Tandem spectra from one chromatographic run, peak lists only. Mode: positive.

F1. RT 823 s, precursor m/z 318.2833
strong (>30%): 282.2608 318.2830
medium (5-30%): 256.2638 274.2758 300.2699
weak (<5%): 57.0718 68.0577 88.0756 114.0712

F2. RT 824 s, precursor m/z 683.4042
strong (>30%): 683.4045
medium (5-30%): 59.0496 147.0787 356.8889
weak (<5%): 79.0542 80.9510 81.0702 88.9758 89.0601 93.0689 103.0747 121.1005 129.0580 129.0722 131.0849 133.0949 147.0999 159.0811 177.0946 191.1284 203.1026 219.1401 222.1355 273.1858 331.1760 492.5147 640.3599 671.5571

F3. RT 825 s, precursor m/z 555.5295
strong (>30%): 282.2619 555.5302
medium (5-30%): 256.2644 283.2616
weak (<5%): 89.0600

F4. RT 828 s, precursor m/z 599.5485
strong (>30%): 282.2614 326.2874 599.5563
medium (5-30%): 300.2870
weak (<5%): 59.0499 67.0162 256.2628 327.2916 553.2462 581.5264

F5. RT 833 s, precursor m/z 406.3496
strong (>30%): 406.3512
medium (5-30%): 300.2896 344.3133
weak (<5%): 84.0807 101.9614 102.1264 144.0806 166.0588 191.1022 253.0725 256.2606 257.2675 272.1066 298.8256 301.2955 305.1646 323.8855 324.3147 344.6689 344.7131 345.2955 359.1576 362.3294 388.3260 389.3293

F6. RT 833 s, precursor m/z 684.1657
strong (>30%): 684.1645
medium (5-30%): 638.1617 672.9806 682.4193
weak (<5%): 115.0780 199.1208 514.4777 594.1813 610.3511 639.6440 648.3986 657.0317 661.4135 671.9709 675.3568 676.8376

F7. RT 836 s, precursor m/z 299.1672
strong (>30%): 57.0690
medium (5-30%): 93.0652 107.0881 122.9015 169.0504 190.9055 221.8820 236.9720 249.9011 264.3037 267.0854 281.0115 281.0523 282.0494

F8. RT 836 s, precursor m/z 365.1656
strong (>30%): 271.1365 277.0768 333.1411
medium (5-30%): 59.0457 64.0072 86.0665 113.0010 181.1063 197.8920 205.0489 221.0128 255.1075 259.0638 267.1168 278.0744 300.9135 303.1617 321.1622 333.2097 365.1606
weak (<5%): 111.0812 224.9949 235.0435 315.1200 320.0911 329.3618 332.9569 347.1848

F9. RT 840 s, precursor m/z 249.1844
strong (>30%): 112.9519 144.9374 148.0830 173.0454 199.9183 203.1443 213.9459 231.9748 249.1817
medium (5-30%): 107.0444 108.0246 159.1329 188.9661 205.0385 230.9625 231.0183
weak (<5%): 199.9746

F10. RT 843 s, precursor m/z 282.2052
strong (>30%): 90.9765 121.1001 204.9011 282.2058
medium (5-30%): 80.9460 105.0332 141.0067 147.0404 159.0464 173.0269 174.9223 176.0705 205.0490 217.9703 221.1427 232.9543 234.2395 235.9341 245.9893 246.2339 250.1764 251.0967
weak (<5%): 166.9775 170.9295 201.1016 231.9158 250.8800 264.1590

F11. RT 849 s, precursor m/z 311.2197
strong (>30%): 84.9601 205.0190 279.0509 311.2202
medium (5-30%): 57.0712 69.0677 80.9488 112.9912 130.9967 133.1023 161.0235 182.9205 188.9164 219.0644 237.1126 249.0075 250.9492 251.1476 252.1114 260.8978 261.9699 268.9799 279.1197 279.1395 279.1908 280.0571 280.0815 290.1649

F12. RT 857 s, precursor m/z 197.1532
strong (>30%): 197.1529
medium (5-30%): 105.0706 165.0094 178.9397 180.0404
weak (<5%): 83.0831 123.0785 134.9179 136.9300 136.9634 137.0925 159.0509 164.9457 169.1544 180.0771

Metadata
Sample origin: Mus musculus
Mass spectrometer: 6545 Q-TOF LC/MS
Sample: latitude and longitude as deposited: 40.00 N, 83.02 W; extract: chloroform-methanol-water (1:3:1); health: healthy; treatment: untreated control; material: bronchoalveolar lavage fluid
Study: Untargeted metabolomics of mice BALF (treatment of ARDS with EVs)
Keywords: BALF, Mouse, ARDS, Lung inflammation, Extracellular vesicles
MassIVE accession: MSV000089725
